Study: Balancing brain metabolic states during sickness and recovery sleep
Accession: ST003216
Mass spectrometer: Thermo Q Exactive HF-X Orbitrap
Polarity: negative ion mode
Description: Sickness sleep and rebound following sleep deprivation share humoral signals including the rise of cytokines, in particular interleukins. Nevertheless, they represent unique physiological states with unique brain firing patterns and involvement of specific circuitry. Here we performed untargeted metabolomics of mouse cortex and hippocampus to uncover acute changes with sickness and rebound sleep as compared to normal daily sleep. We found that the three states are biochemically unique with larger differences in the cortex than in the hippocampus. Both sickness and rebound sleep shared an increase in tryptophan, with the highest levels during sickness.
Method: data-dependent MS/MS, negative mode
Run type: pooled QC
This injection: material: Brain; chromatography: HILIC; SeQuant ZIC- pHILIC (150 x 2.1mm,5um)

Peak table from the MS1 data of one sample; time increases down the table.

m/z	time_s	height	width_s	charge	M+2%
180.8998	546	3.2e6	3	-	-
349.0186	546	1.3e6	6	-	-
93.0012	546	1.2e6	55	-	-
231.0621	546	1.2e6	8	-	-
184.9708	546	8.0e5	11	-	-
149.0532	546	6.2e5	7	-	-
202.9814	546	6.0e5	11	-	-
174.8987	546	5.4e5	24	-	-
146.5608	547	4.0e6	6	-	-
145.5333	547	4.0e6	6	-	-
215.9604	547	3.0e6	11	-	-
315.0809	547	2.4e6	7	-	-
146.0608	548	5.4e6	5	1	-
146.0324	548	4.7e6	3	-	-
146.0498	548	4.4e6	4	-	-
143.1077	548	4.0e6	14	-	-
146.0509	548	3.2e6	6	-	-
99.9257	548	1.1e6	7	-	-
365.1351	548	8.8e5	7	-	-
441.0339	548	6.8e5	7	-	-
128.0326	548	5.5e5	12	-	-
138.0195	549	4.3e6	5	-	-
96.9695	549	2.8e6	25	-	-
101.0243	549	1.5e6	72	-	-
261.0727	549	1.1e6	7	-	-
243.9765	549	8.0e5	11	-	-
404.1044	549	5.8e5	11	-	-
194.9057	550	2.5e6	22	-	-
329.1117	550	1.3e6	5	-	-
220.1467	550	7.3e5	121	-	-
382.5501	550	7.1e5	8	-	-
182.0585	551	5.2e6	3	-	-
181.8999	551	3.6e6	3	-	-
158.9518	551	3.0e6	4	-	-
84.0090	551	2.1e6	18	-	-
388.0583	551	6.9e5	5	-	-
250.0097	551	6.3e5	6	-	-
162.8892	551	1.6e6	6	-	-
292.0624	551	6.0e5	6	-	-
411.0936	551	5.5e5	3	-	-
132.0300	552	2.2e6	3	-	-
258.8770	552	1.4e6	12	-	-
98.0246	552	9.5e5	24	-	-
184.9384	552	6.8e5	9	-	-
178.0539	553	3.5e6	3	-	-
129.0920	553	2.8e6	25	-	-
96.9695	554	6.2e6	5	-	-
264.0405	554	2.8e6	7	1	-
152.0116	554	1.9e6	9	-	-
95.9617	554	1.3e6	9	-	-
346.0224	554	7.0e5	7	-	-
114.0195	554	3.1e6	4	-	-
115.0035	554	2.6e6	3	-	-
244.9384	554	7.6e5	7	-	-
143.9702	554	7.1e5	7	-	-
122.9851	555	1.6e6	8	1	-
204.9127	555	1.3e6	10	-	-
286.8946	555	9.8e5	6	-	-
428.0043	555	6.8e5	7	-	-
157.1232	556	5.6e6	12	-	-
121.0293	556	4.9e6	12	-	-
156.0301	556	4.4e6	4	-	-
87.0450	556	3.9e6	13	-	-
112.0402	556	3.7e6	4	-	-
222.9233	556	3.7e6	9	-	-
194.8790	556	2.7e6	10	-	-
162.8892	556	2.0e6	5	-	-
182.8980	556	1.2e6	10	-	-
181.9000	557	5.6e6	9	1	-
138.0195	557	4.5e6	14	-	-
143.1076	557	3.8e6	13	-	-
178.9052	557	2.5e6	10	-	-
439.0884	557	9.4e5	6	-	-
245.0623	557	6.9e5	7	-	-
203.9157	557	5.7e5	10	-	-
174.0207	558	6.5e6	4	-	-
174.7106	558	5.1e6	8	-	-
175.0378	558	5.0e6	5	-	-
256.0226	558	4.2e6	7	1	-
102.0559	558	3.7e6	4	-	-
174.0262	558	2.7e6	5	-	-
174.0520	558	2.7e6	8	-	-
160.0613	558	1.9e6	5	-	-
71.0137	558	6.1e5	9	-	-
174.0342	558	6.2e6	3	-	-
296.0303	558	1.3e6	8	-	-
140.0116	559	5.8e5	8	-	-
133.0334	560	5.4e6	4	-	-
349.0887	561	4.4e6	8	1	-
389.0966	561	1.7e6	6	-	-
133.0608	561	8.6e5	8	-	-
133.0271	561	7.1e5	8	-	-
397.1143	561	6.5e5	5	-	-
173.9984	562	1.9e6	7	-	-
108.0423	562	8.8e5	8	-	-
130.0393	562	5.9e5	9	-	-
173.3743	562	5.1e6	8	-	-
74.0246	562	2.7e6	9	-	-
174.0275	562	2.4e6	5	-	-
86.5167	562	2.3e6	8	-	-
